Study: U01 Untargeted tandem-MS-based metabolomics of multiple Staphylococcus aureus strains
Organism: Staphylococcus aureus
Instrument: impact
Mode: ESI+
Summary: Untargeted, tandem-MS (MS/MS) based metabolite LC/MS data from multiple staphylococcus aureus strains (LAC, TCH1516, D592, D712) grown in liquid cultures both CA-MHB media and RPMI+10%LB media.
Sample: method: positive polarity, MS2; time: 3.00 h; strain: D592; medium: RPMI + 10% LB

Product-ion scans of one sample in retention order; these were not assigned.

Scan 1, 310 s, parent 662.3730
245.113	1.00
397.244	0.32
583.320	0.30
496.309	0.29
246.120	0.26
298.172	0.23
195.111	0.19
455.267	0.18
342.176	0.18
217.130	0.16
199.108	0.15
209.084	0.15
230.110	0.15
355.159	0.14
297.188	0.14
468.321	0.11
555.341	0.10
147.073	0.10

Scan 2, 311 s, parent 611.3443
245.111	1.00
169.134	0.26
296.195	0.21
342.180	0.20
259.154	0.18
174.063	0.16
455.262	0.15
197.124	0.14
492.316	0.13
246.120	0.11
395.264	0.11
227.094	0.11
155.082	0.11
181.094	0.11
358.215	0.10
542.281	0.10
196.119	0.09
297.196	0.09

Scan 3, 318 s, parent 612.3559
171.148	1.00
199.142	0.99
344.182	0.81
583.327	0.73
245.123	0.73
455.266	0.66
342.176	0.64
199.108	0.57
227.098	0.52
217.135	0.42
427.270	0.41
358.213	0.31
197.127	0.27
200.147	0.27
472.291	0.24
247.128	0.23
584.333	0.23
298.208	0.20

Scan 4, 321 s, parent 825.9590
344.181	1.00
583.328	0.49
725.419	0.47
296.200	0.37
227.103	0.30
726.418	0.25
230.107	0.22
707.409	0.20
626.345	0.18
584.315	0.17
331.155	0.16
345.176	0.15
298.175	0.15
169.129	0.14
496.303	0.13
682.391	0.13
395.271	0.13
708.406	0.12

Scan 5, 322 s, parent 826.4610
344.182	1.00
583.325	0.61
227.102	0.52
725.419	0.45
230.111	0.31
197.128	0.29
707.409	0.28
455.264	0.28
331.159	0.25
345.183	0.24
296.196	0.23
199.107	0.23
584.330	0.20
395.263	0.20
726.420	0.18
342.183	0.18
708.416	0.18
626.351	0.17

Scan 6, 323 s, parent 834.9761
344.179	1.00
230.113	0.43
725.419	0.37
331.163	0.35
296.196	0.25
227.099	0.25
583.327	0.24
455.263	0.22
707.409	0.22
726.421	0.21
708.427	0.18
244.130	0.16
679.429	0.14
345.184	0.14
229.122	0.13
608.341	0.13
224.102	0.12
722.403	0.12

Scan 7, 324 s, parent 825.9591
344.178	1.00
583.322	0.57
230.110	0.50
725.423	0.43
345.188	0.42
227.100	0.36
199.103	0.28
296.198	0.26
707.408	0.25
342.185	0.23
726.428	0.23
584.321	0.22
708.400	0.21
455.275	0.21
169.130	0.20
472.284	0.20
430.233	0.20
331.152	0.18

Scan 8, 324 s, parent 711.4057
344.179	1.00
227.100	0.65
583.318	0.36
397.244	0.30
496.307	0.26
199.107	0.25
584.324	0.20
229.118	0.16
247.124	0.15
342.175	0.15
298.171	0.15
455.263	0.14
345.183	0.14
555.332	0.14
622.033	0.12
297.181	0.10
296.209	0.09
297.204	0.09

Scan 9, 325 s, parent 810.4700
360.191	1.00
263.140	0.19
361.196	0.16
638.343	0.10
264.143	0.08
228.134	0.08
409.240	0.08
638.383	0.07
169.130	0.06
308.207	0.06
212.109	0.06
644.016	0.06
639.379	0.05
179.079	0.05
730.334	0.05
794.893	0.04
531.579	0.04
331.158	0.04

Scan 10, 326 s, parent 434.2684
199.073	1.00
171.041	0.40
197.125	0.36
296.195	0.32
200.074	0.22
395.266	0.14
393.246	0.13
169.133	0.12
198.125	0.10
181.077	0.09
224.976	0.07
201.115	0.06
277.994	0.06
396.267	0.06
298.152	0.06
98.973	0.06
183.118	0.06
322.134	0.06

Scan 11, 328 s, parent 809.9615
360.187	1.00
263.136	0.50
361.187	0.32
638.335	0.20
244.126	0.16
264.131	0.12
228.130	0.12
337.215	0.10
171.144	0.09
791.451	0.09
308.196	0.09
459.246	0.09
200.133	0.08
195.093	0.08
440.239	0.08
808.389	0.07
583.312	0.07
664.556	0.07

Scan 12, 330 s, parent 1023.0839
360.198	1.00
361.180	0.23
263.141	0.19
653.398	0.16
340.148	0.10
637.336	0.07
537.843	0.06
212.146	0.06
933.524	0.06
361.124	0.06
439.253	0.06
244.127	0.06
340.179	0.06
385.228	0.06
459.247	0.06
540.302	0.05
308.199	0.05
693.404	0.05

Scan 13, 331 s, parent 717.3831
245.111	1.00
409.204	0.72
583.320	0.36
381.210	0.32
169.135	0.32
508.284	0.32
427.263	0.25
310.141	0.22
607.340	0.20
480.282	0.18
509.276	0.18
555.335	0.17
410.212	0.17
246.115	0.15
382.223	0.15
342.177	0.14
292.120	0.13
242.152	0.12

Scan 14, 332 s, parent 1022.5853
360.193	1.00
263.136	0.33
361.200	0.13
453.243	0.12
653.359	0.11
934.557	0.10
203.095	0.09
524.268	0.08
638.355	0.08
636.341	0.08
654.369	0.07
344.181	0.07
340.161	0.06
197.127	0.06
265.117	0.06
635.354	0.06
296.197	0.06
264.145	0.05

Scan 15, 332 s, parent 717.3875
245.113	1.00
409.205	0.48
583.323	0.43
508.277	0.40
310.137	0.40
381.213	0.37
455.263	0.32
169.132	0.30
342.179	0.30
584.329	0.20
410.209	0.19
197.127	0.17
480.279	0.16
246.114	0.15
472.291	0.15
509.287	0.14
292.128	0.13
486.275	0.12

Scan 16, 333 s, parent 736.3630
736.364	1.00
381.212	0.22
614.300	0.18
409.214	0.16
508.278	0.16
600.314	0.15
229.151	0.15
169.136	0.14
630.308	0.12
430.238	0.11
621.322	0.11
494.770	0.11
292.125	0.11
479.733	0.11
623.318	0.10
310.141	0.10
536.774	0.10
600.804	0.10

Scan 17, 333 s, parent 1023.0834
360.190	1.00
361.193	0.30
263.137	0.22
653.362	0.17
226.122	0.09
203.100	0.09
635.348	0.08
204.087	0.07
638.355	0.06
654.369	0.06
274.092	0.06
637.354	0.06
762.533	0.06
453.245	0.06
636.359	0.06
625.353	0.05
264.152	0.05
474.652	0.05

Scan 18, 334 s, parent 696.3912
245.112	1.00
200.136	0.68
342.179	0.37
583.325	0.33
228.133	0.25
455.263	0.23
638.355	0.21
639.346	0.19
473.285	0.18
246.114	0.17
308.195	0.17
584.325	0.17
167.115	0.15
120.080	0.13
217.137	0.12
183.111	0.12
209.095	0.12
148.061	0.12

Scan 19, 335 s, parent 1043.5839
245.110	1.00
827.429	0.52
583.322	0.36
828.430	0.22
1032.615	0.13
246.112	0.12
455.263	0.12
865.476	0.10
342.179	0.10
373.173	0.10
472.293	0.09
355.152	0.09
555.326	0.08
926.486	0.07
584.324	0.07
1033.605	0.07
486.277	0.07
866.489	0.06

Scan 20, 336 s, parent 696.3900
245.112	1.00
583.322	0.33
200.137	0.31
342.179	0.24
455.267	0.16
217.135	0.13
638.338	0.11
456.268	0.11
427.274	0.11
555.330	0.10
584.324	0.09
181.094	0.09
639.354	0.08
183.109	0.08
308.199	0.08
197.128	0.08
246.114	0.07
155.115	0.07

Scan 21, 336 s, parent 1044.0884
245.112	1.00
827.436	0.38
583.324	0.32
828.431	0.16
246.113	0.13
584.331	0.11
1032.613	0.10
342.182	0.09
355.159	0.07
373.173	0.07
455.263	0.06
829.433	0.06
638.352	0.06
865.483	0.06
486.267	0.06
926.506	0.05
472.296	0.05
537.306	0.04

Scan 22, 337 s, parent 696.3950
245.112	1.00
200.138	0.38
583.320	0.33
342.176	0.22
246.122	0.19
472.283	0.17
455.266	0.13
358.215	0.12
183.119	0.12
638.364	0.11
314.187	0.11
584.337	0.11
639.354	0.10
169.135	0.10
195.107	0.09
120.076	0.09
201.139	0.09
228.136	0.08

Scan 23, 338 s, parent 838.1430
245.111	1.00
583.316	0.30
653.350	0.21
246.110	0.20
340.158	0.18
453.242	0.18
827.420	0.16
821.401	0.11
828.408	0.10
638.347	0.10
654.351	0.10
584.323	0.08
636.337	0.08
342.180	0.08
455.263	0.08
635.351	0.08
427.258	0.07
425.242	0.07

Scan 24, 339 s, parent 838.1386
245.111	1.00
583.323	0.28
453.247	0.17
653.364	0.17
455.266	0.15
584.330	0.14
827.434	0.13
342.179	0.12
226.119	0.12
638.354	0.12
340.162	0.11
246.112	0.10
821.421	0.09
828.438	0.08
654.368	0.07
834.452	0.06
427.269	0.06
355.158	0.05

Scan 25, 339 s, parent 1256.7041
827.436	1.00
245.114	0.99
828.435	0.77
653.366	0.66
583.321	0.61
455.266	0.26
829.432	0.23
584.325	0.17
1032.619	0.15
355.161	0.15
453.236	0.14
635.349	0.14
246.120	0.13
654.357	0.13
472.294	0.12
342.176	0.12
636.351	0.12
638.359	0.10

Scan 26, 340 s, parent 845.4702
245.111	1.00
843.403	0.58
340.163	0.19
583.326	0.18
653.358	0.16
226.123	0.16
455.268	0.14
827.420	0.13
638.356	0.13
453.261	0.12
246.118	0.09
230.106	0.09
342.183	0.09
828.448	0.09
308.200	0.08
635.356	0.08
655.365	0.08
169.134	0.08

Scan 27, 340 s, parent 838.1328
245.113	1.00
583.324	0.33
340.161	0.20
342.180	0.17
653.363	0.16
246.113	0.15
453.245	0.12
226.118	0.12
455.262	0.10
827.424	0.10
638.351	0.09
584.330	0.08
472.286	0.08
821.420	0.08
296.193	0.08
537.309	0.06
391.234	0.06
555.340	0.06

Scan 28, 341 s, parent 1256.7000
245.113	1.00
827.434	0.97
828.434	0.65
583.325	0.56
653.362	0.44
584.328	0.28
453.246	0.15
654.366	0.15
246.114	0.13
373.171	0.13
829.432	0.12
355.160	0.12
682.389	0.11
1032.623	0.11
926.502	0.10
455.270	0.10
636.347	0.09
472.294	0.08

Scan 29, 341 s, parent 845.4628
245.112	1.00
843.403	0.60
827.428	0.27
340.163	0.24
638.354	0.18
453.241	0.18
226.121	0.18
455.264	0.16
583.328	0.15
653.375	0.15
636.357	0.13
173.124	0.10
331.157	0.10
427.277	0.09
522.274	0.09
472.292	0.09
541.276	0.09
197.129	0.08

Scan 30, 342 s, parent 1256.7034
827.433	1.00
245.113	0.95
583.320	0.65
653.364	0.51
828.430	0.45
584.335	0.17
340.155	0.15
373.170	0.14
829.436	0.14
1032.589	0.13
455.260	0.13
635.352	0.12
355.157	0.11
636.349	0.11
654.358	0.10
926.501	0.09
453.244	0.09
555.329	0.09

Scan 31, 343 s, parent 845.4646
245.112	1.00
843.403	0.69
583.323	0.35
340.162	0.35
169.130	0.24
827.428	0.17
120.085	0.15
653.358	0.15
263.137	0.14
246.114	0.14
420.931	0.13
357.186	0.12
453.246	0.11
623.333	0.10
556.800	0.10
492.324	0.10
342.189	0.10
314.181	0.09

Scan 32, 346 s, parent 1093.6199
344.180	1.00
926.502	0.58
345.183	0.24
927.497	0.23
583.322	0.22
227.102	0.20
1032.611	0.10
584.331	0.08
928.501	0.08
472.238	0.06
865.467	0.06
454.229	0.06
585.329	0.06
342.181	0.05
682.392	0.05
455.261	0.05
638.347	0.05
764.421	0.05

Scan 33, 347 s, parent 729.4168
344.178	1.00
200.138	1.00
583.316	0.70
227.100	0.48
342.178	0.44
199.102	0.40
638.346	0.34
245.124	0.31
455.265	0.25
201.138	0.25
472.295	0.24
228.135	0.24
308.196	0.23
229.116	0.23
584.326	0.21
195.111	0.17
217.135	0.16
169.130	0.16

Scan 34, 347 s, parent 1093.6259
344.181	1.00
926.498	0.38
583.326	0.30
227.101	0.28
927.497	0.24
345.186	0.20
584.327	0.10
928.511	0.09
638.351	0.07
472.241	0.07
1032.618	0.07
199.108	0.06
865.483	0.06
229.116	0.06
342.181	0.06
454.234	0.06
228.131	0.05
409.242	0.05

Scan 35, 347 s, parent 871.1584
344.178	1.00
583.322	0.65
227.102	0.54
653.362	0.36
340.158	0.31
455.261	0.24
453.240	0.24
584.322	0.23
345.184	0.21
635.352	0.17
638.343	0.16
342.175	0.16
654.359	0.15
199.107	0.14
472.293	0.13
639.351	0.11
555.326	0.11
456.266	0.10

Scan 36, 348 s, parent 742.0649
200.136	1.00
666.017	0.38
666.352	0.35
155.115	0.27
183.111	0.24
666.715	0.22
228.131	0.20
211.136	0.19
344.182	0.18
622.026	0.14
183.149	0.14
167.116	0.12
212.136	0.12
229.134	0.12
199.112	0.12
633.000	0.11
200.109	0.11
633.669	0.11

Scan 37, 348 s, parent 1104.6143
344.180	1.00
926.500	0.38
991.043	0.38
927.501	0.32
990.553	0.28
1104.603	0.28
227.099	0.24
345.186	0.17
200.139	0.17
583.329	0.16
991.538	0.12
472.239	0.12
247.133	0.11
928.499	0.10
229.114	0.10
308.196	0.10
948.480	0.09
342.179	0.09

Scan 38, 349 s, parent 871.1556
344.182	1.00
583.324	0.49
227.102	0.41
653.365	0.28
340.160	0.24
584.328	0.22
453.248	0.21
345.185	0.19
342.183	0.17
199.108	0.17
455.263	0.16
226.119	0.16
229.119	0.15
638.351	0.15
472.295	0.12
247.127	0.12
654.374	0.11
427.271	0.11

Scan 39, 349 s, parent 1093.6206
344.183	1.00
926.512	0.38
227.105	0.25
583.313	0.23
927.505	0.22
345.183	0.14
199.105	0.10
455.266	0.09
584.328	0.08
229.114	0.08
1025.593	0.08
472.253	0.08
247.130	0.07
928.514	0.06
865.482	0.06
342.177	0.06
1032.603	0.05
472.302	0.05

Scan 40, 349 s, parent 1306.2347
344.181	1.00
926.502	0.68
653.361	0.41
927.501	0.37
583.325	0.28
345.181	0.16
227.101	0.13
654.363	0.13
472.239	0.13
453.246	0.12
928.509	0.12
635.349	0.10
1032.632	0.09
584.331	0.08
455.265	0.08
454.234	0.07
585.327	0.06
636.345	0.06

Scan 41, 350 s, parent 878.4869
344.180	1.00
453.242	0.44
653.359	0.36
345.186	0.34
227.102	0.31
340.159	0.30
638.354	0.30
583.323	0.27
635.351	0.20
342.178	0.20
455.267	0.19
636.334	0.18
199.105	0.17
226.116	0.16
584.319	0.15
834.475	0.15
654.355	0.14
545.794	0.13

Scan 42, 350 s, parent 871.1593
344.179	1.00
583.321	0.48
227.100	0.40
653.360	0.33
453.242	0.28
340.160	0.24
455.259	0.22
584.328	0.19
342.177	0.19
638.351	0.18
345.179	0.17
199.106	0.17
226.114	0.15
654.358	0.13
472.292	0.11
427.267	0.11
229.118	0.10
197.126	0.10

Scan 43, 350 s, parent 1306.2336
344.181	1.00
926.504	0.88
927.508	0.51
653.369	0.40
583.331	0.37
345.185	0.29
227.101	0.23
453.242	0.19
584.329	0.18
1032.619	0.15
928.505	0.13
454.234	0.13
654.363	0.13
472.246	0.12
636.341	0.12
635.353	0.12
455.259	0.11
229.120	0.10

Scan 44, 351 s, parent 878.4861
344.178	1.00
227.098	0.54
583.332	0.41
453.242	0.40
584.325	0.40
653.361	0.37
455.264	0.36
199.099	0.34
454.239	0.32
226.115	0.30
340.159	0.29
345.182	0.29
296.190	0.22
654.368	0.20
342.177	0.19
638.337	0.19
197.125	0.19
585.326	0.15

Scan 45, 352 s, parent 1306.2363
344.183	1.00
926.504	0.79
927.503	0.48
653.355	0.38
583.321	0.33
227.101	0.22
584.328	0.22
345.187	0.17
654.366	0.16
928.508	0.12
455.220	0.11
933.540	0.11
454.230	0.11
635.348	0.10
455.254	0.10
1032.600	0.09
1025.587	0.09
638.352	0.08

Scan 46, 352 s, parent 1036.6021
344.177	1.00
227.101	0.28
583.319	0.23
199.106	0.15
345.183	0.14
927.495	0.12
342.179	0.12
926.502	0.11
247.127	0.11
751.439	0.10
584.324	0.09
229.113	0.09
472.241	0.08
472.287	0.07
245.126	0.07
455.257	0.06
1032.618	0.05
181.097	0.05

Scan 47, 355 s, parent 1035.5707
245.112	1.00
583.321	0.32
827.424	0.29
828.434	0.25
1032.597	0.21
584.326	0.20
344.175	0.18
638.354	0.15
848.448	0.15
246.116	0.10
373.168	0.10
496.304	0.10
343.184	0.10
537.296	0.09
314.190	0.09
1033.616	0.08
682.391	0.08
829.422	0.08

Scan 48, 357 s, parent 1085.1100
344.182	1.00
1083.551	0.77
926.499	0.45
927.504	0.33
583.328	0.30
638.350	0.28
1032.613	0.22
409.244	0.20
345.183	0.20
609.333	0.14
1055.550	0.13
1033.625	0.11
1025.563	0.11
365.225	0.11
577.307	0.11
337.214	0.10
1065.506	0.09
933.532	0.09

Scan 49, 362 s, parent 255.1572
182.059	1.00
171.044	0.72
183.067	0.37
199.075	0.19
228.058	0.14
212.233	0.14
184.077	0.10
191.143	0.08
181.062	0.08
227.056	0.08
209.046	0.07
153.057	0.07
154.061	0.07
128.046	0.07
170.056	0.06
210.092	0.06
143.051	0.05
170.033	0.05

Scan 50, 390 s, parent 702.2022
355.070	1.00
223.062	0.41
299.062	0.40
359.027	0.36
356.070	0.35
371.100	0.28
285.010	0.24
341.016	0.19
357.066	0.19
225.041	0.18
429.087	0.16
281.051	0.16
266.999	0.12
224.062	0.12
430.089	0.10
360.029	0.08
297.075	0.07
300.060	0.07

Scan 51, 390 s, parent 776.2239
355.070	1.00
356.068	0.41
223.062	0.38
299.063	0.34
371.101	0.33
359.031	0.28
429.089	0.28
281.052	0.24
225.041	0.20
285.009	0.20
341.018	0.16
300.062	0.14
357.068	0.13
372.101	0.12
360.025	0.12
167.053	0.10
301.062	0.09
445.116	0.08

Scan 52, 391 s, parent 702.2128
355.069	1.00
359.027	0.42
299.060	0.40
223.062	0.34
285.008	0.31
341.016	0.27
371.097	0.26
356.069	0.26
429.086	0.23
225.042	0.20
281.052	0.19
357.065	0.19
266.999	0.16
360.025	0.11
300.061	0.10
430.086	0.09
167.055	0.09
297.081	0.08

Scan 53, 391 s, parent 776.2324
355.067	1.00
299.060	0.41
223.061	0.39
359.027	0.37
356.066	0.37
371.096	0.29
429.085	0.27
285.007	0.22
281.050	0.20
341.018	0.18
225.040	0.15
445.112	0.15
430.084	0.14
297.079	0.13
266.997	0.12
372.097	0.11
357.068	0.09
373.073	0.08

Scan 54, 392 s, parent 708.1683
357.068	1.00
356.069	0.64
301.062	0.63
358.060	0.56
223.067	0.40
537.492	0.37
300.063	0.32
226.047	0.31
359.025	0.29
361.022	0.28
224.063	0.27
362.026	0.27
343.009	0.26
225.041	0.26
355.071	0.25
373.092	0.22
299.078	0.22
446.111	0.21

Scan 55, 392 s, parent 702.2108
355.067	1.00
223.060	0.53
299.058	0.44
285.006	0.40
359.029	0.40
341.014	0.38
356.069	0.36
357.068	0.26
371.105	0.24
225.044	0.24
429.088	0.22
266.994	0.22
281.048	0.21
224.060	0.19
360.024	0.14
430.081	0.14
286.010	0.12
361.024	0.10

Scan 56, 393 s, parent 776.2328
355.068	1.00
356.068	0.36
223.062	0.30
299.061	0.30
359.025	0.27
371.097	0.27
429.085	0.24
281.051	0.20
357.065	0.18
285.010	0.15
445.121	0.15
341.020	0.13
430.085	0.13
225.039	0.12
360.027	0.12
300.059	0.11
266.997	0.10
224.064	0.10

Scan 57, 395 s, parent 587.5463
587.554	1.00
558.023	0.17
584.439	0.07
176.063	0.06
372.164	0.06
147.118	0.06
245.138	0.06
351.954	0.06
269.040	0.05

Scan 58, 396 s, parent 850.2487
355.068	1.00
299.062	0.49
371.098	0.40
223.060	0.27
359.032	0.27
429.090	0.26
356.068	0.25
341.019	0.24
372.097	0.16
281.048	0.16
373.092	0.16
357.066	0.14
301.061	0.12
360.034	0.12
430.087	0.11
285.009	0.10
416.048	0.10
149.041	0.10

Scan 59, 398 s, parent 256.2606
256.262	1.00
102.086	0.10
117.098	0.07
242.135	0.06
130.116	0.06
88.076	0.06
196.035	0.06
172.161	0.06
116.103	0.05
190.123	0.05
212.215	0.05
195.084	0.05
188.117	0.05
172.086	0.05
214.219	0.04

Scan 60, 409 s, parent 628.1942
355.068	1.00
223.062	0.54
299.060	0.44
285.007	0.37
225.042	0.29
356.069	0.27
266.996	0.21
281.048	0.21
359.025	0.19
371.098	0.19
300.059	0.15
357.068	0.14
341.017	0.13
207.031	0.10
286.009	0.10
224.062	0.10
429.085	0.09
149.041	0.07

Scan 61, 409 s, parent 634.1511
634.154	1.00
357.070	0.75
225.050	0.44
359.066	0.40
358.066	0.38
283.048	0.37
288.008	0.34
355.064	0.31
356.067	0.30
301.060	0.29
223.060	0.28
302.057	0.25
299.064	0.23
266.998	0.23
303.059	0.23
286.004	0.21
167.052	0.18
300.066	0.18

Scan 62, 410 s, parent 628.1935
355.069	1.00
285.010	0.46
356.068	0.43
299.060	0.37
223.062	0.30
225.043	0.27
281.048	0.26
267.000	0.24
371.103	0.22
359.028	0.19
357.070	0.16
429.089	0.14
207.030	0.13
224.059	0.13
360.033	0.13
300.057	0.12
341.018	0.12
268.000	0.10

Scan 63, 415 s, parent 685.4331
685.441	1.00
356.064	0.15
429.084	0.13
239.091	0.11
359.016	0.11
430.060	0.09
342.016	0.08
430.098	0.08
463.173	0.07
256.820	0.07
547.084	0.07
207.030	0.07
360.037	0.06
554.323	0.06
304.039	0.06
223.884	0.06
283.268	0.06
643.495	0.06

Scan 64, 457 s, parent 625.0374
622.030	1.00
623.032	0.31
540.008	0.12
477.989	0.05
393.969	0.04
558.021	0.03
475.992	0.03

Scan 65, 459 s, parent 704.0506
644.008	1.00
645.011	0.15
588.909	0.07
477.386	0.06
450.521	0.06
622.021	0.05
344.884	0.05
197.010	0.05
477.088	0.05
602.014	0.05
377.028	0.04

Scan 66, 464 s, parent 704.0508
644.006	1.00
645.015	0.18
86.096	0.06
436.922	0.06
352.875	0.06
458.554	0.06
414.845	0.05
360.914	0.05
523.380	0.05

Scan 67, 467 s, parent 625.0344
622.027	1.00
623.031	0.30
540.006	0.13
477.991	0.05
558.016	0.04
541.007	0.03

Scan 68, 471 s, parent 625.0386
622.029	1.00
623.033	0.32
540.006	0.13
558.017	0.05
477.990	0.05
455.987	0.03

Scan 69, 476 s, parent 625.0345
622.031	1.00
623.034	0.30
540.006	0.13
558.016	0.05
477.991	0.05
393.969	0.03
541.009	0.03

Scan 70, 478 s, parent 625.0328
622.031	1.00
623.034	0.29
540.007	0.13
477.993	0.05
558.020	0.04

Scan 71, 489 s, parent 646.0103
644.011	1.00
499.914	0.07
556.269	0.06
287.974	0.06
322.894	0.06
500.797	0.06

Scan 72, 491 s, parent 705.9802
644.013	1.00
705.984	0.20
645.022	0.17
450.942	0.08
622.030	0.08
86.104	0.07
621.923	0.07
566.863	0.06
489.165	0.06
646.004	0.06
644.294	0.06
314.942	0.05
517.935	0.05
581.246	0.05
236.968	0.05

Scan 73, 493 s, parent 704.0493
644.004	1.00
602.029	0.12
645.030	0.11
342.925	0.07
504.941	0.07
499.050	0.06
643.933	0.06
486.993	0.06
478.962	0.05
504.833	0.05
646.009	0.05
685.973	0.05
441.035	0.05
394.958	0.05

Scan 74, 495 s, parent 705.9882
644.008	1.00
705.987	0.19
645.010	0.14
255.151	0.07
183.957	0.07
258.868	0.07
86.089	0.06
365.949	0.06
602.010	0.05
480.811	0.05
437.003	0.05
331.004	0.05
459.361	0.05
374.867	0.05
537.154	0.05
321.028	0.05
446.864	0.05
520.870	0.05
